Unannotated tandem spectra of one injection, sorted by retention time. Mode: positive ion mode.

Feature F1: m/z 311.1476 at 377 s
strong (>30%): 135.0472 161.0954 177.1268
medium (5-30%): 98.9873 143.0368 145.0152 162.1007 163.0361 178.1194 191.1077 207.0522 225.0614 226.9283 279.1310

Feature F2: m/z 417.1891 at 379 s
strong (>30%): 327.1754
medium (5-30%): 150.1295 185.1549 213.9516 215.0480 297.1672 328.1806 330.1367 357.1947 357.2722 359.7668 387.1928 388.1933 415.2444

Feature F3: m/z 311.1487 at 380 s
strong (>30%): 98.9856 135.0447 161.0964 177.1265 189.0457 207.0520
medium (5-30%): 100.9915 105.0719 123.0078 145.0180 163.0271 163.0732 178.1290 204.0919

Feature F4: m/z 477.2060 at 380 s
strong (>30%): 215.0504 327.1790 417.2142 447.2154
medium (5-30%): 155.1418 203.0641 209.1180 245.0606 297.1634 369.1379 387.2005 416.2144 418.2087 448.2152

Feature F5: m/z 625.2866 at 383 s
strong (>30%): 184.0706 233.1273 277.0428 289.1436 315.1732 357.1906 507.1434 550.0025 597.2720 623.3458
medium (5-30%): 155.1080 211.0706 358.1876 384.1711

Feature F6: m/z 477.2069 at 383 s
strong (>30%): 215.0567 327.1778 387.2002 417.2093
medium (5-30%): 180.0658 186.1600 216.0643 247.0801 275.0778 339.2978 357.1947 434.2456 447.2178 475.3293

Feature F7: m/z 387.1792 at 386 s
strong (>30%): 99.0806 155.1396 327.1762
medium (5-30%): 103.0370 107.0846 111.0060 166.1265 185.1497 295.1919 324.3317 328.0210 328.1819 367.6649 385.2863

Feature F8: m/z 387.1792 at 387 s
strong (>30%): 185.1532 327.1749
medium (5-30%): 155.1431 160.0419 168.9337 183.1393 185.0403 207.0320 214.1059 237.1527 273.8852 281.9939 328.1841 355.2099

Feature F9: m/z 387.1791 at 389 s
strong (>30%): 185.1516 327.1760
medium (5-30%): 125.1313 127.1203 155.1435 168.0834 186.1559 208.0539 215.0511 231.1560 255.9196 327.1090 328.1789 357.1815

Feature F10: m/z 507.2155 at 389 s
strong (>30%): 327.1741 417.2041 447.2213 478.2270
medium (5-30%): 257.1852 275.0771 357.1882 365.3012 371.1182 387.1993 461.2897 466.2924 477.2258 489.4089

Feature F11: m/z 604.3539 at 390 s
strong (>30%): 177.1269 207.0999 219.1320 263.1619 264.1693 548.7700
medium (5-30%): 144.0758 146.0894 208.1027 232.1253 263.1891 264.9716 335.2105 385.2244

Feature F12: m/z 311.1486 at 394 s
strong (>30%): 135.0439 161.0954 163.0289 177.1247
medium (5-30%): 98.9850 100.9922 157.0153 163.0752 178.1268 189.0438 191.0445 207.0524 225.0824 296.3324

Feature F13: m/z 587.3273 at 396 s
strong (>30%): 177.1273 207.0995 263.1638
medium (5-30%): 121.0641 163.0746 178.1325 208.1054 217.1182 219.1381 220.1319 264.1708 369.1721 435.2123
weak (<5%): 192.1017

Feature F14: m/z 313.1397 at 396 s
strong (>30%): 135.0432 161.0977 177.1272 178.1305 189.0437 204.0887 207.0498
medium (5-30%): 98.9855 145.0192 162.0999 163.0273 213.0894 285.1776 311.1728

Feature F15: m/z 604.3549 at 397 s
strong (>30%): 177.1278 207.1021 217.1221 263.1649
medium (5-30%): 161.0962 204.0922 219.1414 314.1571 321.2374 322.1656 397.1562 419.2125 467.8426 571.2785

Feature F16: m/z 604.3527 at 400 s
strong (>30%): 177.1265 263.1642
medium (5-30%): 107.9659 135.0007 137.0665 163.0781 178.1265 193.1433 207.1025 237.0855 264.1619 301.1442 313.1515 519.3398

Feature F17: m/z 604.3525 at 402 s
strong (>30%): 133.0859 177.1298 184.0698 207.1004 208.1061 219.1343 263.1638 322.1580 531.0884 601.2969
medium (5-30%): 163.0781 191.1597 280.1489 456.0282

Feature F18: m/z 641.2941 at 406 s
strong (>30%): 639.4030
medium (5-30%): 111.0456 144.0710 184.0666 263.2914 280.2381 313.1493 345.1689 435.2906 464.3392 474.1424 481.5162 609.3200 639.3130

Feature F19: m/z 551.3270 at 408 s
strong (>30%): 164.1542 221.1165 262.9274 290.9267 295.1101 329.1973 345.2289 347.1878 367.3371 378.1065 386.9343 447.3364 476.3129 526.8727

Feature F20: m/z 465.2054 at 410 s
strong (>30%): 407.1739 435.2224 463.2996
medium (5-30%): 107.0909 109.0689 111.1215 136.1222 156.0714 177.1299 213.0127 221.1167 255.1602 288.0420 311.2958

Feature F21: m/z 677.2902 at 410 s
strong (>30%): 609.3412 610.3395
medium (5-30%): 146.0923 195.0594 200.9611 269.0882 272.9805 449.2455 478.2611 563.2017 569.3298 614.6100 615.3256 675.2939

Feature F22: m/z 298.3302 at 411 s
strong (>30%): 107.0929 123.1183 124.0076 131.0850 133.0997 158.9637 174.1336 185.1298 208.1320 214.9148 219.0646 233.0942 265.1360 282.1244

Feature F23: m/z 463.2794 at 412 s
strong (>30%): 154.1207 155.0016 177.1203 186.0784 189.1235 218.9821 219.1117 263.0532 277.1689 339.1545 346.1725 397.1876 419.2610 461.2911

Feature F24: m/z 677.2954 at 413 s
strong (>30%): 609.3381 610.3334 611.3525
medium (5-30%): 184.0725 192.0054 195.0564 216.9283 226.9579 267.2108 374.2773 385.1746 423.1903 435.2917 517.2146

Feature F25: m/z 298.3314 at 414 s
strong (>30%): 111.0789 117.0709 123.1204 131.0868 133.0990 139.0047 143.0865 176.9443 239.0936 257.3070 296.1365
medium (5-30%): 153.0207

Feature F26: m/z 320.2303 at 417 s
strong (>30%): 95.0856 105.0676 109.1040 121.0949 123.1165 135.1152 140.1120 153.1274 198.1956 199.1718 247.2427 248.2451 263.1633 273.1443

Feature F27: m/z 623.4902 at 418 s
strong (>30%): 323.2552
medium (5-30%): 324.2567 325.2614
weak (<5%): 357.2301

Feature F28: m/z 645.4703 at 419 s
strong (>30%): 345.2378
medium (5-30%): 177.1373 208.1028 264.1687 288.9199 343.2253 345.2873 346.2403 359.2201 359.2528 383.7026 392.3055 518.5585 555.2626

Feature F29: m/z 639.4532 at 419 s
strong (>30%): 184.0723 339.2174 357.2304 358.2359 375.2479
medium (5-30%): 166.0923 313.1480 340.2211 358.2012 375.1857 449.3158 469.3488 494.8040 497.3928

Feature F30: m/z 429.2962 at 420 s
strong (>30%): 111.0478 120.9853 157.0995 158.9650 215.1727 236.9102 243.2097 280.9817 299.2538 321.2045 322.2216 331.8632 343.2047 365.2109

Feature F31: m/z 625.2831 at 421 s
strong (>30%): 623.3474
medium (5-30%): 155.1027 184.0773 226.9452 317.2003 318.0551 322.1176 327.2708 361.1584 460.2524 549.3480 607.3400 621.1970 623.4982

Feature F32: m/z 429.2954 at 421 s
strong (>30%): 121.0640 138.9847 152.0789 157.0020 158.9642 222.1380 255.2068 303.1461 311.2917 359.2525 364.2946 385.1148 401.2382 411.2985

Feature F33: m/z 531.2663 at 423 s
strong (>30%): 121.0638 177.1274 178.1332 207.1027 263.1649
medium (5-30%): 163.0755 202.1627 208.1049 219.1323 220.1446 262.9235 264.1650 369.1770 415.2395

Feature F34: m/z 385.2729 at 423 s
strong (>30%): 113.0554 122.1065 123.1158 149.0193 151.1429 198.1365 202.1486 267.1288 274.1877 280.9783 294.2041 298.2356 315.1834 383.3518

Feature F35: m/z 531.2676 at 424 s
strong (>30%): 177.1277 207.0987
medium (5-30%): 121.0661 149.1362 163.0782 178.1402 204.0861 208.1027 210.1147 263.1668 287.1269 355.2473 376.3707 409.0505

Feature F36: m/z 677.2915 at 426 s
strong (>30%): 609.3365 610.3420
medium (5-30%): 124.0853 146.0899 200.9525 255.2142 373.2311 387.1812 423.2274 492.2898 497.1324 531.2448 562.3659 608.3354

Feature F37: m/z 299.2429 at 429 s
strong (>30%): 91.0596 96.0866 97.0625 97.1034 107.0855 109.1029 119.0858 121.1006 121.1213 123.1178 135.1146 141.1281 197.1939
medium (5-30%): 161.1313

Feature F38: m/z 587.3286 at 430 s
strong (>30%): 177.1276 207.1004 263.1625
medium (5-30%): 121.0648 163.0766 178.1301 179.1313 208.1040 219.1376 264.1663 321.2382
weak (<5%): 55.0285 217.1205 521.3003

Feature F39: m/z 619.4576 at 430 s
strong (>30%): 321.2401
medium (5-30%): 142.9389 184.0676 251.0816 313.1485 322.1827 322.2408 323.2353 343.2181 373.2366 394.8703 409.6625 616.3322 617.5284

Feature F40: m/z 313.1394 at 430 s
strong (>30%): 161.0956 177.1268 189.0441
medium (5-30%): 115.0811 135.0423 162.1032 163.0779 177.0559 178.1325 204.0907 207.0551 231.0475 275.1017 311.1685

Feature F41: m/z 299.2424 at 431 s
strong (>30%): 97.1053 109.1037 119.0795 123.0802 138.0953 139.1075 141.1224 153.1334 158.9254 207.0644 211.1018 254.3045 261.1158 271.1376

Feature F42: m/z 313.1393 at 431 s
strong (>30%): 161.0945 177.1266 189.0416 204.0889 207.0536
medium (5-30%): 135.0413 145.0217 162.0953 163.0269 163.0767 187.9095 190.0489 213.1365 218.1309

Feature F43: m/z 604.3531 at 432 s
strong (>30%): 177.1269 207.1007 263.1620 264.1660 313.1529
medium (5-30%): 102.0660 163.0772 166.0844 197.0397 219.1375 226.0346 280.1613 322.1605 330.9062

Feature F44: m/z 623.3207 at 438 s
strong (>30%): 149.1340 210.1179 216.9284 243.9403 271.1979 290.2144 295.1786 295.2060 349.1487 465.2287 480.1779 482.3871 483.4105 621.5962

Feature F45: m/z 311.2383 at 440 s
strong (>30%): 161.0958
medium (5-30%): 91.0550 103.0541 105.0700 107.0529 118.0962 126.9616 131.0893 135.0476 136.0453 162.0986 162.1437 163.1082 237.1033

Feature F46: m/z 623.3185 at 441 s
strong (>30%): 184.0708 185.0803 195.1039 200.9514 220.9334 282.8975 291.2327 317.1980 357.2089 393.2633 463.3295 502.2444 559.3217 621.4061

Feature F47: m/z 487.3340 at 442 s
strong (>30%): 126.0950 165.0606 165.1450 179.9724 186.9130 221.0276 228.9560 315.2229 329.1249 335.2550 345.2029 403.3149 485.2802 485.3456

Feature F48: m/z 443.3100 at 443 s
strong (>30%): 107.0453 151.9662 177.0658 184.0694 184.9859 199.0228 219.2055 241.0946 278.9504 297.0923 355.1494 370.2678 385.2793 401.2546

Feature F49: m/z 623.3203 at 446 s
strong (>30%): 119.0865 123.1205 166.0953 177.1404 184.0726 226.1223 262.9252 282.9039 323.7210 374.9092 435.2711 620.4208 621.3067 621.4550

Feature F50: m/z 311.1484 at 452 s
strong (>30%): 135.0455 161.0945
medium (5-30%): 108.0524 109.1017 112.9876 123.0075 143.0766 147.0458 151.1477 162.0970 167.1120 177.0519 178.0521 203.1145

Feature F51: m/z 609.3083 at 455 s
strong (>30%): 96.0905 134.9983 169.0942 200.9528 207.1369 249.1619 249.1933 278.2477 298.1676 367.1960 403.3311 483.2571 572.2535 607.4125

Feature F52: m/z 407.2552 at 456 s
strong (>30%): 137.0060 138.9888 140.0676 169.0504 204.0751 252.8828 281.1738 295.1540 296.1507 297.1538 299.1998 325.2556 376.3174
medium (5-30%): 165.0353

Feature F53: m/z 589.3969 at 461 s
strong (>30%): 158.9637 185.9945 198.0726 205.2108 229.1579 261.1425 290.1701 304.1597 312.8952 388.2821 520.2606 549.4431 563.2294 587.3724

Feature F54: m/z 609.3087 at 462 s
strong (>30%): 200.9493 226.9502 279.2272 299.1962 301.2307 325.2627 384.2655 405.3484 451.3318 525.8048 536.2842 566.3848 606.3540 607.4807

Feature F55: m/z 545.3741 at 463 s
strong (>30%): 120.0808 161.0074 177.0235 268.8720 280.9150 288.9200 340.9117 348.3191 348.9583 408.2856 409.2929 409.3318 439.3236 543.4315

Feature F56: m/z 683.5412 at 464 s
strong (>30%): 353.2817 354.2841
medium (5-30%): 134.9888 145.0330 158.9634 247.2394 290.9193 349.2111 351.2223 355.2957 360.2911 368.7796 384.1953 479.2657

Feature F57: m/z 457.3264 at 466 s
strong (>30%): 107.9657 134.8316 144.1022 194.9949 215.0882 226.9485 323.1906 343.1976 345.2099 360.2572 387.7640 405.2713 409.3077 455.3307

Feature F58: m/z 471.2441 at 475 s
strong (>30%): 403.2828
medium (5-30%): 95.0865 139.1151 171.1370 192.9690 204.9828 222.1861 329.0926 337.2513 404.2881 405.2919 468.5094 469.3498 469.3943

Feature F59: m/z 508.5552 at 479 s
strong (>30%): 107.9680 137.0223 200.9569 220.9303 256.3123 329.1795 341.2398 351.3052 363.2029 381.3217 385.2687 396.2761 474.8159 506.5573

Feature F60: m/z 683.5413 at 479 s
strong (>30%): 353.2858
medium (5-30%): 179.0634 228.1379 242.9436 329.2409 350.2785 354.2926 355.2870 359.7785 368.2878 372.7814 377.3023 380.2887 635.2009

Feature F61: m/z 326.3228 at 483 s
strong (>30%): 109.0977 169.0240 171.0976 186.2223 196.1303 198.1758 242.9150 283.3251 284.3008
medium (5-30%): 322.9830

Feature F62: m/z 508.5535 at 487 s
strong (>30%): 93.0732 107.9679 153.0479 166.0594 221.1461 239.2322 252.1963 266.8986 281.1291 284.2947 339.2022 420.2845 476.8951 478.3086

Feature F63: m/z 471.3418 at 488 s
strong (>30%): 113.1173 119.0369 134.0177 137.0582 182.9622 200.0668 200.9501 226.9585 241.0648 273.1192 274.1364 337.1902 401.2874 469.0667

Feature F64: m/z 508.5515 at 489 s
strong (>30%): 154.0149 158.9691 182.0320 211.1350 212.1034 236.9206 238.8944 267.1205 301.2071 323.1670 355.2148 380.8019 422.8163 506.4239

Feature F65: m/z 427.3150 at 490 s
strong (>30%): 109.0998 112.9920 140.9400 146.1040 158.9684 161.1311 175.1459 217.1977 301.2161 313.2011 368.2181 369.3341 388.2815 395.3249

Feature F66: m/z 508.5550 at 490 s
strong (>30%): 100.9893 127.1093 135.0790 193.0820 243.1633 249.1080 303.1188 341.2757 351.2895 352.2936 357.1513 401.0196 433.3333 506.4325

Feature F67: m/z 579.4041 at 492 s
strong (>30%): 301.2092 302.2100
medium (5-30%): 95.0900 99.1218 175.1480 198.9802 255.1843 294.2171 302.1313 304.9016 313.0981 373.1715 448.3012 577.3682

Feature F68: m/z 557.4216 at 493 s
strong (>30%): 301.2102 302.2094
medium (5-30%): 110.9113 121.0617 137.0939 163.1124 200.9444 229.1539 270.2732 315.1723 378.7050 497.3653 524.8443 557.4182

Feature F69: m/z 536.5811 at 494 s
strong (>30%): 169.0906 178.9610 200.9505 226.9506 263.2454 282.2775 350.7697 360.7885 368.2811 368.7705 370.7835 475.2769 500.3960 533.4407

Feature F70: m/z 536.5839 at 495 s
strong (>30%): 173.0739 182.1895 245.1129 262.9283 297.2809 300.9224 341.2571 350.7859 368.2858 369.2880 384.3228 385.3183 477.2939 533.2128

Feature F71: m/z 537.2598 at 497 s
strong (>30%): 226.9524 299.3275 350.2816 359.2775 360.2964 367.2502 368.7874 480.3750 535.2737 535.3480 535.3783
medium (5-30%): 129.9912 263.2433 359.7828

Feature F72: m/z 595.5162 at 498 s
strong (>30%): 577.5367 578.5463
medium (5-30%): 101.0596 109.0689 109.1021 247.2440 325.2505 327.2273 331.3073 343.2698 344.2643 377.3758 579.5492 593.4578

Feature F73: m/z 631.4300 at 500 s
strong (>30%): 226.9527 327.2280
medium (5-30%): 139.0164 151.1480 262.1435 288.9169 301.1438 328.2208 329.2440 349.3286 353.2841 359.7751 417.2458 574.3476

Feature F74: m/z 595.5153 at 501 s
strong (>30%): 129.0508 199.0904 295.2827 310.9266 321.1617 325.2610 327.2240 340.3720 343.2727 455.4031 577.5449 578.5327 579.5400 593.3946

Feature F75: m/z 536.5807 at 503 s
strong (>30%): 93.0676 107.9691 155.1395 181.0530 203.1381 212.1510 262.2472 283.1118 311.2363 330.8935 351.2794 363.2046 368.7923 520.5090

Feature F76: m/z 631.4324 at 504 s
strong (>30%): 327.2260 328.2342
medium (5-30%): 226.9508 237.1043 257.0204 288.9329 341.2454 359.2531 359.7784 367.2234 583.3579 587.4846 629.4166 629.4648

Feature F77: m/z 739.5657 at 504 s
strong (>30%): 381.2973
medium (5-30%): 176.9818 185.1193 226.9572 327.2376 378.2892 382.3022 383.3302 385.2390 390.1912 408.1907 432.2006 447.2236 737.4758

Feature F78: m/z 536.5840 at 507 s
strong (>30%): 196.9713 200.9462 215.9925 224.2683 257.2378 281.2769 330.2415 350.2737 359.8663 360.3006 363.2090 368.2777 391.2500 417.3250

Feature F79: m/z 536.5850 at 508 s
strong (>30%): 136.0780 137.0968 194.1292 282.2782 283.2808 318.0349 327.2720 341.2732 350.2768 359.2672 359.7882 363.2216 368.2942 469.3457

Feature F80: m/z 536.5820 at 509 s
strong (>30%): 164.0007 174.9375 176.1219 182.9557 212.2282 221.1514 246.9449 264.2641 317.6966 327.2347 350.7730 350.9234 359.7883 368.2938

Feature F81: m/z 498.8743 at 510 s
strong (>30%): 226.9501 385.2306
medium (5-30%): 90.9767 189.1639 359.7807 360.8914 362.9397 386.2833 418.3268 433.3574 438.3348 496.3497 496.4472 497.2324

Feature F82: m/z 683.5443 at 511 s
strong (>30%): 353.2830 354.2820
medium (5-30%): 200.9957 323.1689 353.9838 355.2844 359.2780 359.8868 360.7784 368.2657 385.2333 385.8263 489.3827 565.0575

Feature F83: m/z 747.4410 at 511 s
strong (>30%): 200.9517 385.2318 404.9124
medium (5-30%): 179.1028 226.9474 265.1354 319.9713 336.9307 386.2351 389.3390 391.2240 586.3007 605.5437 744.3328

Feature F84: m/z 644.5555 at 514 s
strong (>30%): 121.0144 137.0058 153.0044 171.0086 226.9535 373.2928 391.3040 392.3083
medium (5-30%): 122.0116 200.9583 313.2224 320.2981 375.2825 530.1251

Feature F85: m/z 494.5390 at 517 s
strong (>30%): 92.9791 107.9616 109.1019 123.1160 163.1459 208.0658 269.2934 292.9872 357.1629 451.2549 455.3056 479.3447 492.3551 492.4348

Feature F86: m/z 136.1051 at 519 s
strong (>30%): 120.0800 121.0883
medium (5-30%): 93.0596 94.0625 103.0597 104.0480 106.0652 108.0835 115.0532 122.0919 132.0864 134.0968
weak (<5%): 120.1549 134.1576

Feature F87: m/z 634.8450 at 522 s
strong (>30%): 226.9514
medium (5-30%): 107.0826 111.0053 158.9693 177.0927 201.0047 225.2462 307.0195 307.1625 339.2169 393.2904 433.3010 574.4409 633.1476

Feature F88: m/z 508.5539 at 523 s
strong (>30%): 121.1017 153.0258 158.9537 191.0690 205.1197 256.2931 281.0992 341.2287 347.1806 396.0186 433.2929 441.2958 505.4140 506.5392

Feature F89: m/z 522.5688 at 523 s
strong (>30%): 123.1139 131.1097 133.0745 181.0047 193.0825 209.1123 234.9270 260.2045 270.9554 296.3286 347.2251 385.1787 449.3635 452.2284

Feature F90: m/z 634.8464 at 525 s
strong (>30%): 158.9622 226.9511
medium (5-30%): 156.0961 168.0734 177.0422 226.9038 227.9512 227.9723 339.3009 362.9283 592.3748 598.4075 598.8912 633.1462

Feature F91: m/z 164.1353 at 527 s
strong (>30%): 134.0973 135.1045 136.1056
medium (5-30%): 106.0613 106.9013 107.0742 117.0622 120.0818 123.9941 134.1208 147.1015 149.1265 150.1245 162.1255
